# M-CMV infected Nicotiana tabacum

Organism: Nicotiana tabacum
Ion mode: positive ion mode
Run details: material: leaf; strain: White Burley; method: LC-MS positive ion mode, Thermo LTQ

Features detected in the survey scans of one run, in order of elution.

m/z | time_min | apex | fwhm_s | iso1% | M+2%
269.2 | 3.81 | 1.7e4 | 4 | - | -
491.7 | 3.81 | 1.6e4 | 3 | - | -
108.0 | 3.81 | 1.3e4 | 12 | - | -
295.9 | 3.82 | 4.1e4 | 10 | - | -
423.5 | 3.82 | 2.9e4 | 1 | 33 | -
457.4 | 3.82 | 2.0e4 | 2 | - | -
138.0 | 3.82 | 2.0e4 | 19 | - | -
106.9 | 3.82 | 1.7e4 | 22 | - | -
266.1 | 3.82 | 1.6e4 | 6 | - | -
826.7 | 3.82 | 1.3e4 | 2 | - | -
167.9 | 3.82 | 6.1e4 | 3 | - | -
183.0 | 3.82 | 5.4e4 | 3 | - | -
305.2 | 3.82 | 3.2e4 | 19 | - | -
283.3 | 3.82 | 2.9e4 | 2 | - | -
160.2 | 3.82 | 2.1e4 | 22 | - | -
315.4 | 3.82 | 2.0e4 | 7 | - | -
926.3 | 3.82 | 1.4e4 | 2 | - | -
539.3 | 3.82 | 1.4e4 | 2 | - | -
298.0 | 3.82 | 1.4e4 | 5 | - | -
290.2 | 3.82 | 1.2e4 | 3 | - | -
166.2 | 3.83 | 5.9e4 | 2 | - | -
300.1 | 3.83 | 4.6e4 | 2 | - | -
534.1 | 3.83 | 4.1e4 | 3 | 30 | 24
298.3 | 3.83 | 2.7e4 | 4 | - | -
489.4 | 3.83 | 2.6e4 | 2 | - | -
313.0 | 3.83 | 2.3e4 | 3 | - | -
312.3 | 3.83 | 1.7e4 | 2 | - | -
430.3 | 3.83 | 1.3e4 | 3 | - | -
759.6 | 3.83 | 1.3e4 | 14 | - | -
371.2 | 3.84 | 1.9e4 | 4 | - | -
637.4 | 3.84 | 1.7e4 | 2 | 45 | -
490.4 | 3.84 | 1.4e4 | 4 | - | -
126.0 | 3.85 | 1.4e4 | 25 | - | -
503.7 | 3.85 | 1.3e4 | 3 | - | -
704.1 | 3.85 | 1.3e4 | 3 | 58 | -
417.5 | 3.85 | 1.2e4 | 2 | - | -
86.3 | 3.85 | 5.8e4 | 10 | - | -
379.1 | 3.85 | 3.8e4 | 2 | 26 | -
188.1 | 3.85 | 3.7e4 | 4 | - | -
85.1 | 3.85 | 3.3e4 | 38 | - | -
382.3 | 3.85 | 2.8e4 | 2 | - | -
346.3 | 3.85 | 2.7e4 | 3 | 37 | -
345.2 | 3.85 | 2.6e4 | 2 | - | -
360.2 | 3.85 | 2.4e4 | 2 | - | -
157.1 | 3.85 | 2.2e4 | 35 | - | -
263.2 | 3.85 | 2.1e4 | 4 | - | -
125.0 | 3.85 | 1.9e4 | 5 | - | -
241.1 | 3.85 | 1.9e4 | 6 | - | -
384.3 | 3.85 | 1.8e4 | 3 | - | -
103.0 | 3.85 | 1.8e4 | 24 | - | -
144.1 | 3.85 | 1.7e4 | 35 | - | -
406.2 | 3.85 | 1.6e4 | 2 | - | -
268.2 | 3.85 | 1.5e4 | 3 | - | -
215.1 | 3.85 | 1.5e4 | 18 | - | -
80.2 | 3.85 | 1.4e4 | 5 | - | -
375.4 | 3.85 | 1.4e4 | 6 | - | -
367.3 | 3.85 | 1.3e4 | 3 | - | -
310.2 | 3.85 | 1.3e4 | 19 | - | -
463.0 | 3.85 | 1.2e4 | 5 | - | -
383.3 | 3.86 | 3.5e4 | 2 | - | -
258.0 | 3.86 | 3.5e4 | 3 | - | -
259.1 | 3.86 | 3.4e4 | 2 | - | -
361.3 | 3.86 | 2.9e4 | 3 | - | -
303.5 | 3.86 | 2.8e4 | 3 | - | -
295.1 | 3.86 | 2.7e4 | 9 | - | -
255.1 | 3.86 | 2.3e4 | 3 | - | -
319.3 | 3.86 | 2.1e4 | 3 | - | -
381.3 | 3.86 | 1.9e4 | 2 | - | -
440.8 | 3.86 | 1.3e4 | 7 | - | -
359.3 | 3.86 | 1.3e4 | 4 | - | -
438.3 | 3.86 | 1.2e4 | 1 | - | -
254.1 | 3.87 | 6.7e4 | 3 | - | -
393.3 | 3.87 | 4.5e4 | 2 | - | -
139.0 | 3.87 | 1.8e4 | 29 | - | -
387.4 | 3.87 | 1.7e4 | 2 | - | -
370.4 | 3.87 | 1.3e4 | 3 | - | -
218.0 | 3.88 | 4.9e4 | 4 | - | -
397.3 | 3.88 | 2.2e4 | 2 | - | -
124.0 | 3.89 | 6.0e4 | 34 | - | -
186.1 | 3.89 | 5.3e4 | 11 | - | -
114.0 | 3.89 | 2.6e4 | 33 | - | -
120.0 | 3.89 | 1.7e4 | 19 | - | -
396.3 | 3.89 | 1.5e4 | 5 | - | -
89.2 | 3.89 | 1.4e4 | 18 | - | -
823.3 | 3.89 | 1.4e4 | 3 | - | -
242.2 | 3.89 | 1.4e4 | 6 | - | -
177.1 | 3.89 | 1.4e4 | 11 | - | -
274.2 | 3.89 | 1.3e4 | 3 | - | -
313.4 | 3.90 | 3.4e4 | 3 | - | -
821.0 | 3.90 | 2.2e4 | 3 | 71 | -
471.6 | 3.90 | 1.7e4 | 4 | - | -
314.3 | 3.90 | 1.5e4 | 6 | - | -
838.1 | 3.90 | 1.4e4 | 2 | 81 | -
336.5 | 3.90 | 1.3e4 | 3 | - | -
824.3 | 3.90 | 1.3e4 | 2 | - | -
312.5 | 3.90 | 1.2e4 | 2 | - | -
311.2 | 3.90 | 1.2e4 | 16 | - | -
389.4 | 3.90 | 6.5e4 | 3 | - | -
390.4 | 3.90 | 4.1e4 | 3 | - | -
501.3 | 3.90 | 1.7e4 | 3 | - | -
